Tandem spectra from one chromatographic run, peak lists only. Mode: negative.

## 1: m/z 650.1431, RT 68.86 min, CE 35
251.2704 <41>  253.2763 <58>  287.3024 <59>  397.1436 <1000>  398.3054 <109>  415.2382 <401>  416.3107 <48>  556.8622 <40>  604.0958 <53>  606.1638 <268>  631.8430 <49>

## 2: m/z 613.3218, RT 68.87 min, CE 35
447.2262 <56>  449.3972 <46>  494.6681 <40>  569.2955 <57>  595.3871 <1000>

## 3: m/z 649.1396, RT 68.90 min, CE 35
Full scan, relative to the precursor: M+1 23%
287.0668 <48>  397.1926 <431>  415.2660 <177>  595.4808 <105>  603.1739 <71>  605.3475 <1000>

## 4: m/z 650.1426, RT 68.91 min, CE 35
235.1574 <46>  287.0658 <57>  305.1359 <99>  359.2911 <72>  397.1497 <1000>  398.0740 <57>  415.2372 <583>  516.2564 <64>  589.3870 <46>  595.5023 <58>  606.3404 <352>  613.4664 <94>

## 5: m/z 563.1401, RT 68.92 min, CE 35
269.0763 <1000>  431.2135 <268>  443.2295 <77>

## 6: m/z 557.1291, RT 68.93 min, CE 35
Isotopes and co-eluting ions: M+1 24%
511.4677 <44>  514.1874 <1000>

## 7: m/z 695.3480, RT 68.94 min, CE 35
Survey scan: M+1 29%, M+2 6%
397.4034 <70>  631.1155 <41>  649.2281 <1000>

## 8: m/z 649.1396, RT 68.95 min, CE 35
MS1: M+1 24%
397.1958 <220>  415.3202 <100>  602.9547 <68>  605.2244 <1000>  612.9671 <62>  625.6259 <47>

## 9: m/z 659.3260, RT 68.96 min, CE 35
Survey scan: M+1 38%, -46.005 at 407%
229.2458 <376>  269.1728 <252>  327.0067 <325>  390.2427 <239>  451.1700 <502>  497.3300 <234>  504.2463 <388>  513.2947 <239>  536.3408 <294>  561.0868 <427>  574.9883 <168>  576.4098 <245>  584.6356 <174>  589.0543 <175>  595.1323 <271>  612.9387 <960>  615.2344 <1000>  621.4643 <434>  627.6071 <738>  640.7548 <329>  641.6548 <488>  650.7803 <639>

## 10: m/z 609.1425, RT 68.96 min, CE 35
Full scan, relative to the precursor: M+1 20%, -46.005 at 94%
270.0095 <307>  295.2551 <365>  298.8846 <393>  325.3363 <181>  354.8589 <157>  403.2489 <156>  453.5459 <327>  457.3876 <296>  475.1192 <281>  477.4304 <607>  500.8582 <507>  513.1424 <300>  520.3410 <359>  537.4157 <180>  546.3913 <187>  563.4603 <821>  564.2484 <226>  565.1993 <1000>  566.2106 <519>  577.2134 <316>  591.5721 <407>  595.9833 <189>

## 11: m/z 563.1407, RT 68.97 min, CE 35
269.0631 <1000>  431.2455 <170>  443.2641 <41>

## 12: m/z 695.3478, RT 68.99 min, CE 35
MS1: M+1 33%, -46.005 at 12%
545.5228 <46>  599.6432 <74>  631.0329 <65>  635.6413 <83>  649.1070 <1000>  651.1027 <190>  651.7354 <67>  677.7572 <236>

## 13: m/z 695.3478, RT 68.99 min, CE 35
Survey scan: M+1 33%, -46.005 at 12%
415.3641 <130>  452.3003 <84>  473.4257 <42>  495.0884 <45>  505.2760 <50>  524.4808 <56>  527.1021 <50>  553.4356 <42>  572.5453 <74>  582.0250 <46>  599.6550 <47>  608.8581 <62>  613.1379 <50>  621.4681 <86>  631.9997 <41>  633.6874 <45>  650.2197 <1000>  664.0604 <58>  664.6713 <64>  667.4391 <62>  668.1735 <57>  678.1615 <163>

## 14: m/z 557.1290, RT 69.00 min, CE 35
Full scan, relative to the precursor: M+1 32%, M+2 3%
350.3289 <49>  511.5840 <65>  512.6561 <65>  514.0844 <1000>  522.0182 <40>  539.4982 <68>  540.7106 <67>

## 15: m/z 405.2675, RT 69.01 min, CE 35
341.3215 <210>  359.1693 <1000>  387.3454 <109>

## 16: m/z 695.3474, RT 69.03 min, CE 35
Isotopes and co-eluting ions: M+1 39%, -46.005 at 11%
329.2927 <110>  424.4471 <147>  443.2152 <215>  490.2236 <288>  513.3210 <125>  545.4518 <458>  547.3185 <421>  589.2903 <526>  591.3772 <134>  604.8539 <149>  609.1646 <112>  621.1251 <142>  631.1007 <968>  641.5707 <119>  648.9600 <1000>  649.5911 <857>  650.7224 <238>  651.4111 <699>  672.8759 <395>  674.9938 <147>  677.0734 <880>  678.0334 <134>

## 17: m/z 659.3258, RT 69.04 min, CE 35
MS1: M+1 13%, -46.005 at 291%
251.2317 <225>  264.9535 <194>  350.8961 <216>  355.3636 <169>  356.6655 <178>  487.4503 <176>  527.3524 <310>  536.5252 <138>  553.7368 <185>  562.8182 <252>  581.5261 <163>  582.6184 <153>  583.3294 <509>  597.8224 <154>  609.2784 <1000>  612.8630 <281>  613.5699 <310>  615.3538 <840>  621.1383 <270>  627.2158 <964>  637.0432 <372>  641.3737 <713>

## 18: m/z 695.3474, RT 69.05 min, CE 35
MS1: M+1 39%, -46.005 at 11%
291.3248 <99>  400.8474 <161>  427.8415 <287>  447.4462 <270>  473.5162 <187>  476.5549 <125>  494.5460 <93>  498.3259 <196>  546.5443 <160>  548.0966 <227>  576.1934 <219>  592.4182 <276>  605.6745 <238>  615.3035 <300>  616.4810 <323>  649.4979 <273>  650.3464 <1000>  652.2874 <769>  664.1799 <407>  666.6652 <163>  673.3282 <595>  679.5765 <203>

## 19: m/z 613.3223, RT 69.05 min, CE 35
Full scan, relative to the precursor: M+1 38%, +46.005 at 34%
183.0701 <45>  536.9131 <68>  568.2150 <58>  570.6196 <49>  595.3081 <275>  596.3901 <1000>  609.0565 <62>

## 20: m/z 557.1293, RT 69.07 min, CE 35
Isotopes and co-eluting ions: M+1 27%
513.2101 <1000>

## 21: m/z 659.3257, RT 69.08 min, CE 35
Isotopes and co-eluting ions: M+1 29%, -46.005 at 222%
209.2143 <137>  268.8681 <232>  353.2253 <284>  375.2311 <327>  397.7437 <129>  483.9805 <267>  504.5569 <256>  508.2790 <165>  516.4161 <271>  521.7508 <272>  563.1956 <445>  565.3171 <765>  569.4246 <275>  583.2447 <189>  599.2554 <175>  609.6855 <369>  613.2831 <718>  615.3834 <504>  621.5632 <351>  627.3871 <1000>  636.2888 <640>  640.9573 <752>

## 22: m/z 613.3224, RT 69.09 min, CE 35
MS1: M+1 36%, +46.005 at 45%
212.2063 <182>  242.9940 <58>  317.0778 <44>  349.1981 <55>  378.8887 <46>  409.2822 <46>  447.1431 <71>  511.4788 <45>  557.5048 <65>  570.4351 <209>  577.6375 <86>  582.5211 <50>  595.4137 <1000>  596.4042 <852>  600.5634 <48>

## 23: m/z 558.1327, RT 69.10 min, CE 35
232.0520 <44>  472.4521 <54>  512.2314 <41>  513.6744 <286>  514.3156 <1000>  538.9307 <66>  540.1245 <59>  540.9053 <57>

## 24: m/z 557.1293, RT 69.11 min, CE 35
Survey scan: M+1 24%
513.2589 <1000>  539.3780 <46>

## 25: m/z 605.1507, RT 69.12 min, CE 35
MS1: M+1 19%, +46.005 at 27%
269.1057 <1000>  443.1393 <54>  473.2573 <360>  545.3124 <369>  563.3315 <653>

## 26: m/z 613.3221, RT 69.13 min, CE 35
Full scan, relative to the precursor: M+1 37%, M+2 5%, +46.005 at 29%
595.5261 <625>  596.5023 <1000>

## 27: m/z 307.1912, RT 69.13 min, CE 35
185.0871 <63>  235.1476 <143>  237.2217 <99>  249.2504 <47>  289.2862 <1000>

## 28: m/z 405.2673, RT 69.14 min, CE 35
341.3421 <203>  359.2757 <1000>  387.2877 <107>

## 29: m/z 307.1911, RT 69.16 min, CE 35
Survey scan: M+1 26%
185.1086 <59>  235.1848 <134>  237.2162 <137>  249.0770 <43>  289.2051 <1000>

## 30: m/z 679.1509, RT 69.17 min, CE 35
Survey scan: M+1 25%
635.2466 <1000>  661.4578 <49>

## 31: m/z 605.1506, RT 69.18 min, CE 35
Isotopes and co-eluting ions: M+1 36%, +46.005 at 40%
269.1404 <1000>  311.2302 <64>  443.2664 <57>  455.2534 <40>  473.2264 <405>  545.1628 <329>  563.2690 <748>

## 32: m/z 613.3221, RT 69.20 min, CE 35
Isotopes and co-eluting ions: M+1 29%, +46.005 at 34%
211.1967 <41>  569.3585 <88>  595.4113 <1000>

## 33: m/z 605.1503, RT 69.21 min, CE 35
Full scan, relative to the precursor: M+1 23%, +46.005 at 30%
269.0215 <1000>  473.3196 <358>  545.2095 <353>  563.2997 <723>

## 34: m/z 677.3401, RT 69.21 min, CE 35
211.0624 <116>  365.9036 <158>  367.3309 <131>  477.5082 <152>  501.7294 <113>  580.3362 <92>  583.6901 <140>  591.0754 <345>  592.8268 <466>  600.4508 <93>  601.3379 <279>  623.3406 <484>  630.6882 <156>  631.4120 <386>  632.2987 <112>  633.3948 <1000>  641.3447 <644>  645.3187 <681>  653.0052 <420>  656.0742 <153>  658.6646 <430>  659.4411 <320>

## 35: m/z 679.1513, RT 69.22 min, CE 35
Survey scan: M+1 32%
632.9233 <43>  635.3787 <1000>

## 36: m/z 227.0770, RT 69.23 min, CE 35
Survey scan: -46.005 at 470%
180.9818 <1000>  183.1148 <114>  207.0820 <110>  209.0986 <192>

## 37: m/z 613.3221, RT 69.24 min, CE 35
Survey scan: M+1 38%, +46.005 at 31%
211.0891 <79>  594.8445 <95>  595.4841 <1000>

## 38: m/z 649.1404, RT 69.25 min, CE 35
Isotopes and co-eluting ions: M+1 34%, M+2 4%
269.0404 <55>  308.3117 <48>  397.3561 <124>  425.2300 <64>  469.7261 <53>  487.5494 <229>  520.3235 <75>  531.1727 <64>  553.9704 <86>  566.2140 <48>  573.5561 <222>  595.5173 <892>  596.5117 <556>  603.4145 <147>  604.5457 <371>  606.3736 <1000>  612.0593 <70>  613.1333 <502>  614.4506 <337>  618.2792 <129>  631.2167 <273>  632.5196 <122>

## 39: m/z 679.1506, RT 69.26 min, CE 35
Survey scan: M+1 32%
632.5612 <61>  635.2858 <1000>  661.5099 <49>

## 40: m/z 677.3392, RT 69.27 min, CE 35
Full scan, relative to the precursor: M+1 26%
351.2216 <159>  401.2451 <251>  456.7405 <164>  461.7524 <333>  501.5045 <215>  521.4258 <267>  546.6419 <276>  576.3896 <247>  585.6176 <231>  600.9606 <213>  609.2415 <155>  613.2808 <1000>  616.3434 <312>  630.8671 <634>  631.6343 <214>  632.9213 <790>  633.6265 <611>  637.5847 <197>  638.9720 <184>  641.5889 <350>  645.5019 <263>  659.4570 <572>

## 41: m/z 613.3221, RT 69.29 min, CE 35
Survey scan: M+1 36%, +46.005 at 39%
447.3337 <61>  595.3869 <1000>

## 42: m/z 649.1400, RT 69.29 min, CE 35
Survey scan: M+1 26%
595.4339 <151>  605.2227 <1000>  613.2736 <113>

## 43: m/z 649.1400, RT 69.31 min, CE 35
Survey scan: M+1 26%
200.0056 <61>  279.2711 <42>  320.1501 <56>  336.0948 <42>  465.2408 <113>  469.4678 <109>  487.3973 <93>  532.8641 <43>  567.6313 <50>  569.5524 <169>  577.5179 <58>  595.3042 <565>  596.4164 <283>  603.9679 <103>  604.8929 <75>  606.3057 <1000>  613.1974 <353>  614.2345 <435>  619.8483 <86>  631.4555 <222>  641.2686 <48>

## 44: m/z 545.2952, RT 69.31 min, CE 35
199.0824 <131>  207.1810 <133>  217.0934 <63>  269.2495 <946>  304.9970 <80>  319.0517 <122>  321.2824 <63>  387.1271 <327>  431.4482 <103>  445.3716 <331>  447.2112 <126>  481.1258 <1000>  483.3831 <78>  490.7195 <96>  499.0391 <406>  509.2935 <195>  513.4276 <118>  518.4312 <74>  525.9436 <161>  527.1043 <585>  527.7155 <167>  531.3196 <118>

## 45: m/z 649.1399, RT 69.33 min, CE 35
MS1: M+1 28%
487.3795 <50>  514.1494 <79>  560.5959 <42>  595.3972 <214>  605.2906 <1000>  613.2879 <158>  630.4853 <51>  631.2779 <56>

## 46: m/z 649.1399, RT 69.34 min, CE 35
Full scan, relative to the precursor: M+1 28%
307.2896 <42>  415.2836 <96>  487.4174 <191>  524.3322 <82>  534.1343 <60>  579.4316 <52>  595.3770 <553>  596.4819 <155>  603.4571 <126>  604.6123 <492>  606.2180 <1000>  613.2642 <263>  614.2622 <142>  631.6735 <55>  632.5286 <70>  635.4852 <43>

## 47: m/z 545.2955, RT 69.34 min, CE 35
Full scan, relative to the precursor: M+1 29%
207.1933 <492>  269.1333 <312>  368.9697 <175>  373.3325 <431>  383.3333 <255>  387.2605 <246>  393.0015 <205>  411.3679 <248>  413.2401 <204>  425.3936 <302>  457.4509 <204>  463.5251 <180>  467.3731 <630>  475.4526 <348>  481.2578 <723>  484.2641 <160>  485.0695 <410>  491.6515 <299>  498.7769 <1000>  507.7169 <540>  517.3845 <268>  527.6561 <415>

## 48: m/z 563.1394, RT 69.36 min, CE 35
269.0491 <1000>  431.2061 <146>  443.2774 <42>  545.2773 <41>

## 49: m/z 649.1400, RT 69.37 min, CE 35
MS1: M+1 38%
487.3706 <43>  595.2934 <248>  605.3540 <1000>  613.3672 <131>  630.1601 <45>

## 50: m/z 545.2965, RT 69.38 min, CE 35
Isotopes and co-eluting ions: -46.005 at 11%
207.1120 <177>  233.1185 <88>  263.1874 <336>  268.9442 <145>  270.1629 <84>  283.0901 <70>  291.2856 <117>  353.2156 <264>  366.9135 <100>  373.3481 <336>  377.1827 <148>  387.0975 <214>  417.4020 <96>  420.9022 <116>  468.8945 <91>  481.3177 <625>  498.7939 <1000>  501.2407 <464>  509.3677 <188>  510.2111 <167>  526.3978 <371>  527.9861 <208>

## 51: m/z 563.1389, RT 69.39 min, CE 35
269.1378 <1000>  431.2527 <219>

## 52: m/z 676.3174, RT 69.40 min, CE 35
288.7360 <135>  299.3740 <172>  390.2170 <97>  439.2910 <183>  472.3363 <364>  474.5513 <86>  490.0334 <61>  532.4531 <108>  542.0999 <162>  562.7645 <737>  587.7887 <264>  613.4810 <601>  614.7695 <319>  629.6454 <275>  630.5775 <445>  632.2752 <1000>  640.3546 <267>  644.4455 <114>  654.3327 <620>  658.2704 <611>  662.0394 <199>

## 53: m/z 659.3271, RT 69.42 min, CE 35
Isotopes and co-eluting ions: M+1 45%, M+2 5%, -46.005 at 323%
292.9808 <198>  457.2923 <136>  461.1841 <183>  488.4035 <101>  492.3032 <96>  504.8135 <127>  527.0295 <108>  547.4807 <96>  553.1246 <112>  563.3486 <99>  573.1878 <417>  575.5087 <260>  577.1364 <82>  584.3170 <218>  595.5261 <320>  613.0448 <540>  613.7326 <211>  614.6736 <107>  627.3035 <1000>  637.9470 <189>  641.4499 <140>  643.9310 <90>

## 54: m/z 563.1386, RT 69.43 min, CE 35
269.1520 <1000>  365.3212 <80>  431.2877 <261>

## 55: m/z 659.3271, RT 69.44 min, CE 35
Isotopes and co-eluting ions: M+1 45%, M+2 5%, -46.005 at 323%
248.0151 <148>  307.9058 <294>  379.7618 <594>  401.3276 <254>  455.1384 <229>  459.3135 <176>  576.0031 <478>  580.5939 <346>  594.5621 <350>  598.1523 <323>  602.5624 <570>  610.5775 <375>  614.0286 <816>  615.9576 <407>  616.5940 <655>  624.2540 <1000>  628.2961 <697>  629.1492 <451>  630.1746 <372>  639.8159 <414>  641.5547 <263>  642.2244 <651>

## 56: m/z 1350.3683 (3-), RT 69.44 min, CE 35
924.6431 <108>  1258.7765 <190>  1332.1858 <1000>

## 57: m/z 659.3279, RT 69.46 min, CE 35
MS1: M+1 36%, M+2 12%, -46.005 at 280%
317.2565 <227>  329.0267 <71>  393.2234 <164>  418.2546 <127>  466.3654 <112>  500.3040 <177>  536.6127 <114>  539.2335 <75>  556.2991 <75>  565.5069 <69>  569.2188 <106>  569.9230 <77>  574.6378 <154>  583.0939 <383>  583.7288 <285>  595.4615 <120>  613.4195 <112>  615.6895 <462>  616.4604 <75>  627.2039 <1000>  640.5867 <488>  641.4197 <95>

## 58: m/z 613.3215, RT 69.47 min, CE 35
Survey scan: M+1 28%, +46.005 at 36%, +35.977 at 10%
211.2658 <87>  360.2681 <40>  447.4952 <42>  567.9078 <45>  570.3887 <81>  595.4529 <1000>  596.4191 <800>

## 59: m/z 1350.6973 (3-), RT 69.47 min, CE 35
1307.0562 <100>  1311.5793 <126>  1331.7551 <455>  1333.9772 <1000>

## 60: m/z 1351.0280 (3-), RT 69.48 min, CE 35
1160.7438 <1000>  1162.4429 <620>  1306.8181 <390>  1320.9404 <269>  1332.6195 <995>  1333.2336 <357>

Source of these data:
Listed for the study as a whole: Petroselinum crispum, blank sample
Mass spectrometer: LTQ-FT (Thermo Fisher Scientific)
Sample: tissue: shoot; organism: Petroselinum crispum; cultivar: Paramount; treatment: cultivation shelf grown, 34S labeled
Data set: LC-MS analysis of parsley
Accession: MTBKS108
